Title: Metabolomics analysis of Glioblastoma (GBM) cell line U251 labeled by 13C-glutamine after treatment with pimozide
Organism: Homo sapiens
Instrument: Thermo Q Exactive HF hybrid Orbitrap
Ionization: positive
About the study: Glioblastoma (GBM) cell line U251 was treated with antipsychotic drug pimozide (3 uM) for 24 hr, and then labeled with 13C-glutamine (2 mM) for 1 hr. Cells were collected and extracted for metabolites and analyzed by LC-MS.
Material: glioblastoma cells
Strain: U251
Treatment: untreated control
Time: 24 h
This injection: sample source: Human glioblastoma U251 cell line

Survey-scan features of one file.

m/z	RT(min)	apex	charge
124.087	4.64	6.2e5	1
509.198	4.64	1.9e5	-
705.522	4.64	1.9e5	-
706.534	4.65	7.9e5	1
488.269	4.65	4.3e5	-
146.081	4.65	3.8e5	-
128.070	4.65	3.7e5	-
493.229	4.65	2.8e5	-
111.044	4.65	2.3e5	-
168.063	4.66	4.2e5	-
100.075	4.66	3.1e5	-
174.054	4.66	1.4e5	-
505.228	4.66	1.9e5	-
678.502	4.67	1.8e5	1
271.115	4.67	3.0e5	-
285.130	4.67	2.0e5	-
287.089	4.67	1.6e5	-
246.152	4.67	2.3e5	1
101.071	4.69	2.5e5	-
305.097	4.69	1.8e5	-
283.115	4.70	1.8e5	-
581.277	4.71	1.4e5	-
576.323	4.71	2.8e5	-
625.301	4.71	2.6e5	1
546.313	4.71	2.2e5	-
551.269	4.71	1.9e5	-
484.274	4.71	1.9e5	-
125.071	4.71	7.7e5	1
676.448	4.71	1.8e5	1
520.295	4.71	1.7e5	-
408.222	4.71	1.6e5	-
637.298	4.71	1.4e5	-
378.211	4.71	1.4e5	-
567.262	4.72	5.8e5	1
352.196	4.72	4.6e5	1
579.261	4.72	3.0e5	1
410.237	4.72	2.7e5	1
324.201	4.72	2.5e5	-
583.235	4.72	2.2e5	-
575.305	4.72	1.9e5	-
227.127	4.72	1.8e5	-
181.122	4.72	1.7e5	-
414.233	4.72	4.2e5	1
278.159	4.72	3.8e5	-
290.159	4.72	3.0e5	-
264.144	4.72	1.6e5	-
90.055	4.72	1.6e5	-
169.086	4.72	4.8e5	-
340.196	4.72	3.9e5	1
322.185	4.72	2.3e5	1
588.322	4.72	1.9e5	1
472.274	4.72	1.8e5	1
492.322	4.72	1.7e5	-
558.311	4.72	1.7e5	1
123.080	4.72	1.0e6	-
574.305	4.72	9.2e5	-
620.347	4.72	3.7e5	1
132.065	4.72	3.6e5	-
632.347	4.72	3.3e5	1
426.233	4.72	3.3e5	1
95.085	4.72	3.3e5	-
500.269	4.72	2.9e5	-
699.336	4.72	2.8e5	1
650.436	4.72	2.6e5	1
153.091	4.72	2.4e5	-
396.222	4.72	2.1e5	-
364.196	4.72	1.8e5	-
708.401	4.72	1.8e5	1
502.285	4.72	1.8e5	-
692.364	4.72	1.7e5	-
586.302	4.72	1.6e5	-
655.310	4.72	1.5e5	-
750.408	4.72	1.4e5	-
694.382	4.73	6.0e5	1
706.383	4.73	3.6e5	1
125.060	4.73	2.3e5	-
157.086	4.73	2.2e5	-
444.243	4.73	2.0e5	1
179.106	4.73	1.7e5	-
653.292	4.73	1.5e5	-
127.075	4.73	1.4e5	-
99.044	4.73	5.2e5	-
650.356	4.73	3.9e5	1
113.059	4.73	3.3e5	-
641.296	4.73	3.1e5	1
109.065	4.73	2.2e5	-
137.096	4.73	2.1e5	-
250.128	4.73	1.9e5	-
662.358	4.73	1.8e5	1
460.239	4.73	1.5e5	-
575.282	4.73	8.7e5	1
204.105	4.73	7.9e5	1
648.341	4.73	7.6e5	1
592.313	4.73	5.1e5	1
164.037	4.73	3.3e5	-
139.075	4.73	3.2e5	-
594.333	4.73	2.3e5	1
109.101	4.73	2.2e5	-
165.091	4.73	1.6e5	-
782.434	4.73	1.5e5	-
773.371	4.73	1.5e5	-
710.377	4.73	7.5e5	-
111.080	4.73	4.6e5	-
768.418	4.73	4.1e5	1
131.070	4.73	2.9e5	-
724.392	4.73	2.8e5	1
780.418	4.73	2.4e5	1
206.048	4.73	2.1e5	-
715.329	4.73	1.7e5	-
400.217	4.73	1.5e5	-
668.368	4.73	1.5e5	-
97.065	4.74	9.7e5	1
115.075	4.74	4.6e5	-
722.376	4.74	4.1e5	1
183.101	4.74	3.7e5	-
101.059	4.74	3.6e5	-
141.091	4.74	2.8e5	-
518.280	4.74	2.5e5	1
171.101	4.74	2.3e5	-
711.389	4.74	2.1e5	-
121.101	4.74	1.9e5	-
842.454	4.74	1.8e5	-
462.255	4.74	1.6e5	-
534.275	4.74	1.4e5	-
208.046	4.74	3.4e5	-
784.412	4.74	2.9e5	-
155.106	4.74	2.2e5	-
572.333	4.74	1.8e5	1
766.531	4.74	1.6e5	-
405.179	4.74	1.5e5	-
796.411	4.74	1.4e5	-
550.352	4.74	1.8e5	-
474.253	4.74	1.7e5	1
524.339	4.74	1.5e5	1
205.064	4.75	6.0e5	-
701.556	4.75	6.0e5	1
675.539	4.76	4.9e5	1
398.237	4.76	2.6e5	-
334.185	4.76	2.4e5	-
434.338	4.77	1.9e5	1
331.204	4.77	5.2e5	1
176.074	4.77	2.3e5	-
136.062	4.77	7.1e5	1
590.206	4.77	4.9e5	1
508.375	4.77	1.7e5	1
63.673	4.77	1.5e5	-
349.116	4.77	1.5e5	-
61.040	4.77	5.7e5	-
246.169	4.78	2.5e5	-
260.149	4.78	1.6e5	-
357.151	4.78	1.8e5	-
262.237	4.78	1.7e5	-
432.280	4.78	1.6e5	-
344.057	4.78	1.9e5	-
431.189	4.78	1.7e5	-
359.167	4.78	1.5e5	-
300.201	4.78	1.5e5	-
98.984	4.79	1.5e5	-
172.133	4.79	3.0e5	-
194.047	4.79	2.2e5	-
433.204	4.79	1.5e5	-
211.109	4.79	1.5e5	-
296.258	4.80	3.2e5	-
480.344	4.80	2.9e5	-
469.197	4.80	2.2e5	-
398.269	4.80	1.6e5	-
90.055	4.80	6.7e5	-
278.172	4.80	5.2e5	-
493.146	4.80	3.5e5	-
149.023	4.80	3.4e5	-
98.024	4.80	2.8e5	-
219.194	4.80	3.7e5	-
124.075	4.81	2.9e5	-
174.112	4.81	3.3e5	-
483.191	4.81	7.4e5	-
550.385	4.82	2.7e5	-
344.226	4.82	2.3e5	-
466.264	4.82	1.9e5	-
300.201	4.82	1.9e5	-
139.050	4.82	3.2e5	-
388.253	4.82	2.3e5	-
60.081	4.82	1.4e5	-
419.189	4.82	2.9e5	-
304.167	4.82	2.2e5	-
477.231	4.82	1.4e5	-
250.093	4.83	6.8e5	1
195.122	4.83	3.0e5	-
121.039	4.83	2.7e5	-
544.338	4.83	1.8e5	-
264.081	4.83	1.5e5	-
558.315	4.84	2.1e5	1
510.391	4.85	2.0e5	1
508.375	4.85	2.1e5	1
300.289	4.86	1.1e6	-
530.287	4.86	3.2e5	1
428.248	4.86	1.6e5	-
176.074	4.86	4.8e5	-
301.292	4.86	2.3e5	-
282.119	4.86	2.0e5	-
482.359	4.87	3.9e5	-
494.326	4.87	2.6e5	1
302.305	4.88	1.9e5	1
298.273	4.88	1.5e5	1
254.102	4.89	3.2e5	1
144.065	4.90	1.7e5	-
158.081	4.92	2.4e5	-
147.076	4.92	2.0e5	-
169.058	4.92	1.6e5	-
129.066	4.92	1.8e5	-
232.154	4.93	6.8e5	1
200.091	4.97	6.3e5	1
240.084	4.97	3.6e5	-
218.102	4.97	1.7e5	-
477.379	4.98	1.4e5	1
438.297	5.01	1.5e5	-
152.107	5.01	2.5e5	-
219.142	5.02	2.4e5	-
482.324	5.04	4.6e5	1
130.050	5.04	3.0e5	-
502.292	5.04	2.4e5	1
135.066	5.05	8.9e5	-
480.309	5.06	3.0e5	1
377.144	5.08	1.7e5	-
240.101	5.09	1.6e5	-
162.076	5.12	3.6e5	-
348.200	5.12	1.6e5	-
355.062	5.13	1.1e6	1
185.164	5.13	4.8e5	-
320.206	5.13	1.5e5	-
162.058	5.14	9.4e5	1
152.093	5.14	1.9e5	-
354.211	5.14	2.9e5	1
338.217	5.14	1.9e5	-
354.133	5.15	8.8e5	1
292.175	5.15	3.0e5	1
280.175	5.15	2.3e5	1
304.175	5.15	1.9e5	-
260.149	5.15	1.8e5	-
394.242	5.15	1.5e5	-
132.076	5.15	2.9e5	-
118.122	5.15	2.9e5	-
306.190	5.15	2.2e5	-
350.216	5.15	1.7e5	1
107.967	5.15	2.0e5	-
166.072	5.15	1.8e5	-
274.164	5.15	1.5e5	-
115.050	5.17	1.5e5	-
133.060	5.17	4.0e5	-
155.042	5.17	3.4e5	-
316.284	5.18	1.6e5	-
96.044	5.18	3.9e5	-
126.066	5.18	4.5e5	-
267.097	5.19	2.0e5	-
138.091	5.20	6.0e5	-
269.136	5.22	2.3e5	-
197.000	5.26	4.7e5	-
61.048	5.27	1.6e5	-
122.096	5.28	1.0e6	-
270.108	5.28	1.0e6	-
173.984	5.28	4.3e5	-
61.040	5.28	1.7e5	-
174.058	5.28	4.0e5	-
192.069	5.28	4.5e5	1
326.279	5.31	2.3e5	1
302.195	5.32	1.6e5	-
524.299	5.34	2.2e5	-
526.315	5.34	2.2e5	-
189.073	5.37	4.6e5	-
186.076	5.39	3.9e5	1
168.065	5.40	2.4e5	-
263.096	5.41	9.5e5	1
206.084	5.42	4.9e5	-
152.093	5.42	1.4e5	-
124.087	5.42	8.1e5	-
146.117	5.42	2.0e5	-
267.107	5.43	2.6e5	-
164.056	5.43	1.8e5	-
262.164	5.44	4.4e5	-
298.114	5.44	3.1e5	-
220.081	5.44	1.8e5	-
199.180	5.44	2.7e5	-
166.072	5.44	7.3e5	-
314.091	5.45	1.5e5	-
215.139	5.45	1.4e5	-
242.063	5.45	1.5e5	-
267.145	5.47	8.8e5	1
174.132	5.48	2.5e5	-
88.112	5.50	6.3e5	-
247.166	5.51	2.2e5	-
160.133	5.53	5.0e5	-
273.206	5.53	1.5e5	-
137.059	5.55	3.2e5	-
149.046	5.57	3.2e5	-
131.016	5.57	1.8e5	-
102.037	5.57	1.5e5	-
246.123	5.58	4.7e5	1
150.038	5.59	2.7e5	-
100.112	5.59	6.4e5	1
287.089	5.59	3.1e5	-
332.561	5.59	8.4e5	2
664.114	5.60	7.1e5	-
345.129	5.60	1.9e5	-
161.107	5.61	2.1e5	-
665.117	5.62	2.2e5	-
144.080	5.62	7.6e5	-
146.980	5.63	2.9e5	-
144.982	5.64	6.2e5	-
133.076	5.64	5.9e5	-
210.110	5.64	1.7e5	-
191.084	5.67	8.1e5	-
255.120	5.68	2.6e5	-
316.113	5.69	7.1e5	-
197.078	5.69	1.7e5	-
283.115	5.69	3.2e5	-
359.167	5.69	2.3e5	-
297.130	5.69	1.7e5	-
259.103	5.69	1.4e5	-
271.115	5.70	7.2e5	-
197.053	5.70	1.9e5	-
269.135	5.70	2.9e5	-
369.187	5.70	1.5e5	-
329.156	5.71	6.0e5	-
139.050	5.71	2.2e5	-
325.161	5.71	1.5e5	-
120.102	5.71	2.2e5	-
345.151	5.72	5.5e5	-
148.060	5.72	3.7e5	-
311.146	5.72	2.4e5	-
307.043	5.72	6.9e5	1
269.087	5.72	6.5e5	1
267.120	5.72	2.5e5	-
459.222	5.72	1.5e5	-
301.104	5.72	1.4e5	-
343.172	5.72	2.1e5	-
199.180	5.73	3.7e5	1
190.071	5.73	9.4e5	-
130.050	5.73	7.0e5	1
228.026	5.73	2.6e5	-
248.149	5.73	4.2e5	1
327.140	5.73	2.4e5	-
313.162	5.73	2.0e5	-
172.060	5.73	1.7e5	-
373.124	5.73	1.4e5	-
357.151	5.74	2.6e5	-
419.192	5.74	1.9e5	1
211.068	5.74	9.9e5	1
285.130	5.74	4.0e5	-
403.194	5.74	3.0e5	-
341.156	5.74	2.8e5	1
385.183	5.74	2.6e5	1
361.125	5.74	2.4e5	-
299.088	5.74	1.8e5	-
211.094	5.74	1.6e5	-
399.198	5.74	1.4e5	-
415.193	5.75	1.7e5	-
158.117	5.75	8.8e5	-
60.056	5.77	2.0e5	-
158.154	5.78	6.9e5	-
227.042	5.78	2.4e5	-
473.257	5.78	1.5e5	-
414.209	5.79	5.4e5	1
484.250	5.79	3.7e5	-
189.087	5.79	6.5e5	-
428.224	5.79	3.0e5	-
528.278	5.79	2.4e5	-
482.236	5.79	1.6e5	-
160.108	5.79	5.8e5	-
440.225	5.79	2.5e5	-
438.210	5.79	1.6e5	-
355.149	5.79	1.5e5	-
602.316	5.79	1.4e5	-
306.059	5.79	3.5e5	-
354.164	5.79	2.2e5	-
176.073	5.79	1.5e5	-
268.104	5.80	3.2e5	-
479.346	5.80	1.4e5	-
632.321	5.80	1.4e5	-
152.056	5.80	5.9e5	-
102.046	5.80	2.2e5	-
105.070	5.80	1.8e5	-
556.272	5.80	1.6e5	-
121.064	5.80	1.5e5	-
210.050	5.80	6.5e5	-
400.171	5.80	4.3e5	-
121.078	5.80	3.7e5	-
558.288	5.80	2.6e5	-
93.070	5.80	3.0e5	-
165.480	5.80	2.3e5	-
77.039	5.80	1.8e5	-
91.054	5.81	6.3e5	-
122.087	5.81	2.9e5	-
280.026	5.81	1.8e5	-
119.073	5.81	1.8e5	-
118.065	5.81	4.5e5	-
290.085	5.81	3.1e5	-
470.236	5.81	2.6e5	-
204.042	5.81	5.4e5	-
331.164	5.81	3.3e5	1
174.077	5.82	3.2e5	-
426.209	5.82	5.4e5	-
